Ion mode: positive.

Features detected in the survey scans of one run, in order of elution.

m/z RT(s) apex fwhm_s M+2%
298.995 50 4.8e1 2 -
295.121 51 2.9e1 2 -
118.087 52 3.6e1 4 -
305.969 52 1.9e1 5 -
592.040 53 1.3e1 4 -
166.915 54 8.4e0 3 -
161.092 55 5.8e1 4 -
441.092 56 4.7e1 3 -
394.052 56 9.1e0 6 -
713.190 56 5.6e1 2 -
1189.420 56 5.1e1 2 -
541.630 56 3.6e1 3 -
219.094 56 3.2e1 3 -
133.064 56 2.4e1 4 -
115.037 57 3.3e1 5 -
385.090 57 3.2e1 3 -
360.144 57 3.0e1 5 -
136.060 57 5.3e1 3 -
152.057 57 5.2e1 3 -
414.051 57 5.0e1 5 -
836.124 57 4.2e1 2 -
708.217 57 3.2e1 3 -
370.073 57 2.9e1 2 -
157.015 57 2.5e1 3 -
673.168 58 4.2e1 2 -
264.021 58 3.9e1 4 -
306.004 58 2.0e1 4 -
553.064 58 1.8e1 3 -
105.109 58 1.1e1 11 -
859.110 59 4.5e1 3 -
500.111 59 9.1e0 3 -
495.012 60 4.4e1 5 -
322.961 60 2.3e1 4 -
433.013 60 2.0e1 5 -
501.033 60 1.5e1 4 -
460.210 60 4.1e1 3 -
497.015 60 1.1e1 5 -
531.066 61 2.8e1 4 -
115.041 61 1.3e1 3 -
112.902 61 6.1e0 4 -
141.961 61 2.1e1 6 -
405.966 62 7.9e0 4 -
144.981 62 5.6e0 7 -
229.972 63 1.5e1 4 -
215.025 63 9.1e0 5 -
278.975 63 7.5e0 4 -
147.075 63 1.7e1 4 -
131.042 63 9.2e0 4 -
157.014 64 3.4e1 3 -
101.021 64 9.6e0 3 -
129.019 64 1.1e1 6 -
115.036 65 1.7e1 2 -
159.942 65 1.2e1 3 -
326.970 65 7.7e0 5 -
161.051 65 6.1e0 4 -
189.039 65 1.8e1 8 -
126.973 65 9.4e0 6 -
321.963 66 2.3e1 8 -
315.931 66 1.0e1 5 -
247.959 67 9.1e0 6 -
130.051 67 2.9e1 9 -
157.010 67 2.6e1 4 -
382.080 68 1.8e1 7 -
293.068 68 6.7e0 4 -
139.038 68 1.4e1 6 -
365.010 68 6.1e0 3 -
128.953 70 1.7e1 5 -
101.022 70 1.0e1 3 -
148.064 70 2.9e1 12 -
147.077 70 2.2e1 6 -
276.118 71 5.7e1 4 -
159.958 71 7.0e0 3 -
117.944 72 7.1e0 3 -
260.963 72 1.2e1 5 -
140.946 73 6.1e0 3 -
257.556 73 5.1e0 3 -
131.929 75 8.1e0 4 -
102.089 76 9.1e0 13 -
143.033 76 1.4e1 5 -
460.201 77 1.7e1 3 -
145.056 77 6.1e0 6 -
377.024 78 8.1e0 4 -
133.047 78 8.1e0 3 -
319.988 78 7.1e0 4 -
277.031 78 5.5e1 4 -
112.051 78 2.8e1 2 -
189.041 78 1.5e1 7 -
101.030 78 1.1e1 4 -
364.062 79 4.3e1 3 -
127.039 79 1.2e1 4 -
129.023 79 1.3e1 4 -
124.036 80 2.1e1 5 -
451.042 80 1.1e1 4 -
115.962 80 8.1e0 3 -
130.966 80 3.4e1 9 -
124.040 80 1.7e1 5 -
158.965 81 3.5e1 3 -
243.979 81 6.1e0 3 -
135.943 81 6.0e0 5 -
128.953 82 3.3e1 13 -
113.965 82 3.1e1 9 -
381.073 82 3.0e1 4 -
169.013 82 4.7e1 4 -
123.008 82 6.1e0 5 -
406.149 83 8.1e0 3 -
449.966 83 7.1e0 4 -
142.962 83 5.5e0 5 -
113.964 84 3.3e1 21 -
189.039 84 1.5e1 4 -
301.989 84 7.3e0 4 -
202.955 84 7.1e0 4 -
158.961 85 3.0e1 9 -
381.081 85 1.8e1 5 -
152.057 85 1.1e1 5 -
104.054 85 3.8e1 6 -
269.963 86 9.9e0 7 -
134.041 86 9.1e0 5 -
431.984 86 6.1e0 4 -
115.038 87 1.4e1 7 -
118.086 88 8.1e0 4 -
123.053 88 7.1e0 6 -
320.146 88 2.2e1 3 -
123.008 89 2.9e1 3 -
141.020 89 5.3e1 4 -
247.129 89 4.7e1 2 -
187.104 89 3.3e1 4 -
447.979 89 1.2e1 4 -
364.056 89 6.1e0 5 -
175.026 90 4.3e1 4 -
391.980 90 2.1e1 4 -
175.120 90 7.1e0 2 -
147.029 90 4.6e1 3 -
338.096 90 4.5e1 4 -
175.022 90 4.2e1 4 -
191.969 90 1.0e1 3 -
215.018 91 5.0e1 3 -
263.954 91 3.1e1 4 -
287.980 91 3.0e1 6 -
201.953 91 2.7e1 5 -
189.040 91 1.3e1 6 -
694.891 91 7.3e0 4 -
514.098 91 6.1e0 4 -
104.108 92 1.6e1 6 -
229.151 92 3.6e1 4 -
346.127 92 1.6e1 6 -
143.960 93 1.5e1 5 -
112.962 93 9.2e0 5 -
139.964 93 6.1e0 6 -
115.961 93 1.5e1 3 -
188.084 93 1.0e1 4 -
128.954 94 2.7e1 9 -
202.957 94 1.1e1 5 -
102.015 94 9.1e0 7 -
154.963 94 5.3e0 5 -
130.048 95 4.0e1 6 -
113.961 95 4.2e1 3 -
120.066 95 6.1e0 4 -
139.007 96 1.9e1 6 -
322.078 96 1.7e1 5 -
117.933 96 1.2e1 6 -
143.968 97 1.5e1 3 -
229.969 97 1.1e1 3 -
107.950 98 7.6e0 4 -
643.158 98 6.1e0 3 -
113.966 99 4.0e1 6 -
145.957 99 1.1e1 7 -
106.991 100 8.1e0 6 -
118.944 100 8.1e0 4 -
189.036 101 8.1e0 5 -
158.963 102 4.6e1 13 -
145.928 102 1.5e1 5 -
158.003 102 1.2e1 8 -
143.030 102 6.8e0 5 -
263.953 102 5.1e0 5 -
130.965 103 3.0e1 21 -
145.934 103 2.8e1 5 -
115.958 103 5.9e0 5 -
114.976 104 1.5e1 6 -
111.010 104 9.9e0 4 -
127.033 104 6.1e0 3 -
130.011 105 9.1e0 4 -
115.039 105 7.1e0 5 -
129.020 105 9.1e0 4 -
139.960 105 6.1e0 5 -
112.958 105 6.0e0 6 -
158.960 106 4.6e1 3 -
135.946 106 1.3e1 5 -
104.102 106 8.1e0 5 -
117.935 106 1.7e1 12 -
127.038 106 8.6e0 3 -
148.059 107 7.1e0 4 -
128.952 108 3.0e1 12 -
143.960 108 2.3e1 6 -
145.930 108 1.9e1 3 -
348.080 108 6.1e0 5 -
130.052 109 3.7e1 3 -
514.119 109 2.4e1 3 -
186.957 109 1.6e1 5 -
158.000 110 1.4e1 4 -
111.022 110 9.1e0 3 -
